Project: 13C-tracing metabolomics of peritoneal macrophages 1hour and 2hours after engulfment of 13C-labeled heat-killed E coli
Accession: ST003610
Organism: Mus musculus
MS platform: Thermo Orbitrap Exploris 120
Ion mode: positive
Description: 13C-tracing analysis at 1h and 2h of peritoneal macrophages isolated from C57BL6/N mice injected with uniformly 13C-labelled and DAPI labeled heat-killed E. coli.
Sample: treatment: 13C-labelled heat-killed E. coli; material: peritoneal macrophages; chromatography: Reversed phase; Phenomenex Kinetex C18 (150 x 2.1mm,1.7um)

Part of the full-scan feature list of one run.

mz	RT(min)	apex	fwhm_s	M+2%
112.087	2.73	3.0e5	6	-
97.076	2.73	2.4e5	5	-
409.293	2.73	5.6e4	4	-
543.398	2.73	9.6e4	2	-
658.510	2.74	1.2e5	2	-
294.866	2.74	5.1e4	15	-
521.385	2.74	9.2e4	2	-
553.256	2.74	7.2e4	4	-
614.484	2.75	1.8e5	2	-
367.336	2.75	1.2e5	5	-
482.324	2.75	1.3e5	6	-
499.372	2.75	1.2e5	2	-
425.288	2.75	7.3e4	1	-
420.332	2.75	6.8e4	2	-
98.014	2.76	5.2e4	26	-
631.451	2.76	5.2e4	1	-
172.956	2.76	9.2e4	16	-
523.359	2.76	7.9e4	7	-
181.988	2.76	7.4e4	31	-
355.153	2.76	6.7e4	3	-
97.515	2.76	5.5e4	12	-
544.338	2.77	1.2e5	7	-
609.437	2.77	6.6e4	2	-
526.432	2.77	3.7e5	2	-
531.274	2.77	1.4e5	2	-
477.358	2.77	9.9e4	2	-
531.387	2.77	5.4e4	2	-
554.176	2.78	7.4e5	2	25
522.356	2.78	2.7e5	7	-
371.101	2.78	2.5e5	2	16
110.522	2.78	2.5e5	12	-
559.131	2.78	2.2e5	2	26
698.521	2.78	1.3e5	3	-
537.150	2.78	8.2e4	2	-
178.991	2.78	5.3e4	21	-
183.988	2.78	4.8e4	4	-
483.409	2.78	1.2e5	2	-
487.361	2.78	1.1e5	2	-
704.480	2.78	8.1e4	3	-
455.345	2.78	7.1e4	2	-
587.424	2.78	6.4e4	2	-
112.018	2.79	8.9e5	32	-
716.212	2.79	1.6e5	15	-
361.234	2.79	1.3e5	2	-
383.216	2.79	9.2e4	2	-
172.115	2.79	8.4e4	3	-
89.507	2.79	8.3e5	15	-
99.014	2.79	6.1e4	4	-
580.361	2.79	4.7e4	3	-
154.990	2.79	4.5e5	16	-
438.379	2.79	3.6e5	2	-
715.215	2.79	2.1e5	15	-
109.023	2.79	1.7e5	13	-
443.334	2.79	1.6e5	2	-
565.411	2.79	1.1e5	2	-
205.017	2.79	1.0e5	13	-
742.530	2.79	9.9e4	16	-
224.992	2.79	5.1e4	15	-
126.103	2.80	6.7e5	2	-
128.118	2.80	6.5e5	2	-
110.071	2.80	4.6e5	2	-
87.092	2.80	4.2e5	2	-
97.076	2.80	3.4e5	2	-
141.959	2.80	2.9e5	15	-
838.633	2.80	2.3e5	65	-
140.082	2.80	2.3e5	2	-
101.035	2.80	2.1e5	2	-
99.092	2.80	1.6e5	2	-
136.087	2.80	1.5e5	2	-
304.894	2.80	1.1e5	18	-
115.050	2.80	9.2e4	5	-
125.090	2.80	7.8e4	4	-
159.969	2.80	7.7e4	13	-
142.098	2.80	7.7e4	9	-
377.326	2.80	7.1e4	2	-
139.098	2.80	7.1e4	2	-
101.108	2.80	6.4e4	2	-
86.079	2.80	5.9e4	2	-
169.108	2.80	5.3e4	11	-
183.988	2.80	4.7e4	2	-
394.353	2.80	2.6e5	2	-
703.476	2.80	1.8e5	4	-
399.308	2.80	1.7e5	2	-
543.398	2.80	1.3e5	2	-
180.990	2.80	6.5e4	12	-
188.979	2.80	5.3e4	49	-
447.347	2.80	5.0e4	6	-
125.071	2.81	6.2e4	5	-
191.129	2.81	5.2e4	9	-
107.061	2.81	5.2e4	4	-
124.087	2.81	1.2e6	2	-
153.114	2.81	5.0e5	2	-
167.129	2.81	2.5e5	2	-
165.113	2.81	2.4e5	2	-
350.327	2.81	2.1e5	2	-
155.129	2.81	2.0e5	5	-
355.282	2.81	1.8e5	2	-
194.140	2.81	1.5e5	2	-
210.171	2.81	5.6e4	3	-
160.074	2.81	5.0e4	2	-
183.160	2.81	4.9e4	10	-
256.264	2.82	1.4e6	2	-
83.061	2.82	1.3e6	2	-
101.071	2.82	3.8e5	2	-
111.092	2.82	3.7e5	2	-
521.385	2.82	1.8e5	2	-
113.964	2.82	1.4e5	14	-
333.300	2.82	9.8e4	2	-
112.520	2.82	9.5e4	11	-
129.066	2.82	8.3e4	5	-
523.862	2.82	5.1e4	2	-
137.082	2.82	5.0e4	2	-
139.988	2.82	2.4e5	63	-
118.528	2.82	5.7e4	14	-
74.096	2.83	8.7e5	21	-
741.527	2.83	3.4e5	16	-
499.372	2.83	2.3e5	2	-
91.505	2.84	9.0e4	8	-
382.441	2.84	5.4e4	5	-
357.147	2.84	6.6e5	8	4
425.135	2.84	1.5e5	8	-
415.106	2.84	1.1e5	8	-
477.358	2.84	2.5e5	2	-
479.836	2.84	8.6e4	2	-
209.013	2.85	5.5e4	31	-
282.279	2.85	9.6e5	2	-
493.122	2.85	8.7e4	5	-
457.823	2.85	7.3e4	2	-
717.212	2.85	6.7e4	15	-
398.174	2.85	6.0e4	9	-
594.432	2.85	5.8e4	2	-
126.103	2.86	7.9e5	2	-
128.118	2.86	6.8e5	2	-
87.092	2.86	5.8e5	1	-
153.114	2.86	4.5e5	2	-
112.087	2.86	4.5e5	2	-
138.103	2.86	1.9e5	2	-
113.107	2.86	1.9e5	2	-
140.118	2.86	1.8e5	3	-
455.345	2.86	1.7e5	2	-
114.103	2.86	1.4e5	2	-
125.107	2.86	9.9e4	2	-
142.134	2.86	8.4e4	2	-
131.082	2.86	7.8e4	2	-
101.108	2.86	7.1e4	2	-
399.179	2.86	6.9e4	3	-
195.160	2.86	5.6e4	9	-
70.065	2.86	4.9e4	4	-
127.087	2.86	4.8e4	2	-
124.087	2.86	1.2e6	2	-
83.061	2.86	1.2e6	2	-
740.523	2.86	7.4e5	16	-
99.056	2.86	6.9e5	1	-
110.071	2.86	4.2e5	2	-
101.071	2.86	4.0e5	2	-
97.076	2.86	3.9e5	2	-
762.505	2.86	2.1e5	18	-
123.079	2.86	1.9e5	1	-
101.035	2.86	1.8e5	1	-
95.061	2.86	8.2e4	5	-
572.419	2.87	8.4e4	2	-
759.588	2.87	8.0e4	14	-
848.631	2.87	5.0e4	2	-
132.035	2.88	5.7e4	22	-
179.129	2.88	1.5e5	1	-
550.406	2.88	8.4e4	2	-
188.093	2.88	5.6e4	6	-
763.508	2.88	1.0e5	18	-
804.605	2.88	7.3e4	2	-
102.128	2.89	1.3e6	4	-
146.980	2.89	1.1e6	41	-
112.520	2.89	7.7e4	14	-
714.214	2.90	3.6e5	15	-
553.390	2.90	1.8e5	6	-
528.393	2.90	8.0e4	2	-
784.487	2.90	7.5e4	18	-
185.989	2.90	5.4e4	41	-
474.313	2.91	5.3e4	2	-
506.379	2.91	1.1e5	2	-
716.552	2.92	1.6e5	2	-
443.205	2.92	1.3e5	3	-
421.223	2.92	9.9e4	2	-
376.319	2.92	8.3e4	2	-
354.337	2.92	5.5e4	2	-
102.128	2.93	1.3e6	2	-
466.329	2.93	7.6e4	5	-
484.366	2.93	6.5e4	2	-
672.526	2.93	2.3e5	2	-
641.196	2.93	8.8e4	6	-
339.158	2.93	6.8e4	4	-
758.585	2.93	4.8e4	15	-
628.500	2.94	3.0e5	2	9
640.195	2.95	1.6e5	7	-
175.098	2.95	7.3e4	9	-
188.093	2.95	6.3e4	10	-
642.192	2.95	6.4e4	6	-
465.249	2.96	1.0e5	3	-
584.474	2.96	4.4e5	2	-
487.231	2.96	2.3e5	3	-
460.294	2.96	7.6e4	2	-
589.429	2.96	5.7e4	2	-
110.522	2.97	7.6e4	3	-
616.445	2.97	6.3e4	2	-
748.528	2.97	6.9e5	18	12
767.542	2.97	1.6e5	18	-
169.108	2.97	6.1e4	1	-
217.120	2.97	5.8e4	5	-
540.447	2.97	6.7e5	2	8
111.092	2.97	4.8e5	5	-
167.129	2.97	2.8e5	6	-
165.113	2.97	2.5e5	6	-
194.140	2.97	1.6e5	3	-
192.124	2.97	1.5e5	2	-
177.113	2.97	1.4e5	4	-
179.129	2.97	1.3e5	2	-
771.514	2.97	1.1e5	14	-
180.124	2.97	1.0e5	3	-
98.072	2.97	1.0e5	10	-
208.156	2.97	9.9e4	2	-
545.403	2.97	9.6e4	2	-
196.156	2.97	9.5e4	4	-
235.167	2.97	6.2e4	4	-
193.145	2.97	6.0e4	4	-
183.160	2.97	5.7e4	9	-
195.160	2.97	5.1e4	10	-
124.087	2.98	1.4e6	4	-
369.384	2.98	3.1e5	23	-
122.071	2.98	2.4e5	4	-
101.035	2.98	2.0e5	6	-
457.329	2.98	1.5e5	2	-
161.082	2.98	1.2e5	6	-
115.050	2.98	1.1e5	11	-
792.492	2.98	7.3e4	17	-
96.068	2.98	5.0e4	11	-
99.056	2.98	7.8e5	4	-
123.079	2.98	2.4e5	4	-
179.093	2.98	1.2e5	4	-
594.432	2.98	9.8e4	2	-
504.320	2.98	7.4e4	3	-
424.363	2.98	5.7e4	4	-
408.309	2.98	5.1e4	1	-
496.421	2.99	6.7e5	2	6
531.258	2.99	2.1e5	3	-
501.376	2.99	1.8e5	2	-
228.196	2.99	1.3e5	2	-
429.319	2.99	1.2e5	3	-
226.180	2.99	7.8e4	2	-
244.191	2.99	7.5e4	2	-
457.350	3.00	2.7e5	2	-
572.419	3.00	1.0e5	2	-
110.071	3.00	5.8e5	2	-
452.395	3.00	5.7e5	2	-
312.362	3.00	1.7e5	16	-
107.061	3.00	9.7e4	2	-
473.345	3.00	8.4e4	3	-
468.390	3.00	6.7e4	2	-
156.077	3.00	5.0e4	6	-
623.453	3.00	4.8e4	2	-
126.103	3.01	8.1e5	2	-
101.071	3.01	4.5e5	2	-
575.284	3.01	1.4e5	4	-
391.342	3.01	9.0e4	2	-
142.098	3.01	8.0e4	4	-
110.522	3.01	6.7e4	2	-
70.065	3.01	6.0e4	5	-
548.347	3.01	4.6e4	2	-
408.368	3.01	4.5e5	2	-
766.539	3.01	3.5e5	19	-
413.324	3.01	2.9e5	2	-
566.176	3.01	5.9e4	3	-
550.406	3.02	1.6e5	2	-
552.883	3.02	5.0e4	1	-
219.135	3.02	4.8e4	10	-
619.310	3.02	1.1e5	3	-
517.371	3.02	4.9e4	3	-
364.342	3.02	3.4e5	2	-
369.298	3.02	2.8e5	2	-
140.118	3.02	2.1e5	6	-
347.316	3.02	1.3e5	2	-
131.082	3.02	1.3e5	4	-
670.511	3.02	5.9e4	2	-
130.098	3.02	5.4e4	8	-
528.393	3.03	2.3e5	2	-
530.870	3.03	6.0e4	2	-
253.216	3.03	5.2e4	2	-
122.097	3.03	7.6e5	71	-
393.206	3.03	3.2e5	2	19
770.510	3.03	2.2e5	17	-
415.188	3.03	1.5e5	2	-
663.337	3.04	5.3e4	3	-
506.379	3.04	2.5e5	2	-
140.068	3.04	2.4e5	4	-
766.573	3.04	2.3e5	3	-
439.150	3.04	1.4e5	5	-
626.484	3.04	9.9e4	2	-
508.857	3.04	8.3e4	2	-
167.093	3.04	5.9e4	8	-
756.552	3.05	1.4e6	2	11
808.583	3.05	1.3e6	3	19
768.588	3.05	7.3e5	2	-
371.163	3.05	6.0e5	5	-
742.573	3.05	5.0e5	2	-
818.604	3.05	3.0e5	3	-
835.667	3.05	2.6e5	59	-
792.588	3.05	2.1e5	2	-
860.615	3.05	2.0e5	2	15
794.605	3.05	1.9e5	3	-
834.599	3.05	1.7e5	3	23
844.620	3.05	1.5e5	3	-
788.521	3.05	1.1e5	14	-
86.952	3.05	7.5e4	2	-
395.220	3.05	7.3e4	2	-
507.138	3.05	6.3e4	10	-
84.062	3.05	6.2e4	2	-
89.843	3.05	5.8e4	2	-
776.521	3.05	4.9e4	3	-
740.555	3.05	4.9e4	2	-
90.977	3.05	7.6e5	15	-
412.189	3.05	6.1e4	5	-
852.552	3.05	4.6e4	3	-
582.458	3.06	1.3e5	2	-
429.121	3.06	8.6e4	5	-
557.413	3.06	5.9e4	2	-
484.366	3.06	3.2e5	2	-
486.844	3.06	1.3e5	2	-
372.166	3.06	1.1e5	5	-
83.061	3.06	1.4e6	3	-
128.118	3.06	6.0e5	3	-
97.076	3.06	5.3e5	3	-
87.092	3.06	5.0e5	3	-
138.103	3.06	2.1e5	3	-
152.118	3.06	1.1e5	4	-
95.061	3.06	1.0e5	5	-
74.060	3.06	9.9e4	3	-
76.039	3.06	4.8e4	2	-
112.087	3.07	4.1e5	3	-
538.432	3.07	8.9e4	2	-
535.400	3.07	7.7e4	3	-
86.080	3.07	6.7e4	8	-
462.353	3.07	2.0e5	2	-
99.056	3.08	9.2e5	3	-
123.079	3.08	2.8e5	4	-
464.831	3.08	8.9e4	2	-
396.456	3.08	1.1e5	5	-
406.329	3.08	8.6e4	3	-
513.387	3.08	7.4e4	2	-
494.405	3.08	6.4e4	2	-
499.361	3.08	6.2e4	2	-
200.093	3.08	5.1e4	5	-
384.347	3.08	4.8e4	4	-
924.271	3.09	7.8e4	9	-
450.379	3.09	5.9e4	2	-
455.334	3.09	5.7e4	2	-
862.647	3.09	5.3e4	2	-
146.980	3.09	1.1e6	15	-
491.374	3.10	4.9e4	3	-
83.061	3.11	1.2e6	1	-
124.087	3.11	1.1e6	1	-
99.056	3.11	6.7e5	1	-
126.103	3.11	6.2e5	1	-
128.118	3.11	6.1e5	1	-
87.092	3.11	5.2e5	1	-
97.076	3.11	5.1e5	1	-
110.071	3.11	4.7e5	1	-
112.087	3.11	4.3e5	1	-
101.071	3.11	4.1e5	1	-
153.114	3.11	4.0e5	2	-
111.092	3.11	3.9e5	1	-
163.098	3.11	2.9e5	2	-
151.098	3.11	2.5e5	2	-
122.071	3.11	2.5e5	1	-
101.035	3.11	2.3e5	5	-
140.082	3.11	2.2e5	2	-
138.103	3.11	2.0e5	1	-
123.079	3.11	1.9e5	1	-
149.082	3.11	1.7e5	2	-
155.129	3.11	1.7e5	2	-
136.087	3.11	1.7e5	2	-
99.092	3.11	1.6e5	5	-
169.145	3.11	1.6e5	2	-
113.108	3.11	1.4e5	2	-
161.082	3.11	1.2e5	2	-
114.103	3.11	1.0e5	2	-
129.066	3.11	9.9e4	1	-
150.103	3.11	9.5e4	2	-
175.098	3.11	9.3e4	1	-
101.108	3.11	9.0e4	4	-
125.107	3.11	8.8e4	2	-
142.134	3.11	7.2e4	4	-
115.087	3.11	7.0e4	2	-
818.623	3.11	6.8e4	2	-
137.082	3.11	6.5e4	8	-
103.087	3.11	6.5e4	4	-
139.098	3.11	6.3e4	4	-
181.145	3.11	1.2e5	3	-
166.134	3.11	8.0e4	11	-
202.109	3.11	7.0e4	6	-
182.140	3.11	5.3e4	2	-
774.544	3.11	1.9e5	14	-
206.140	3.11	9.5e4	5	-
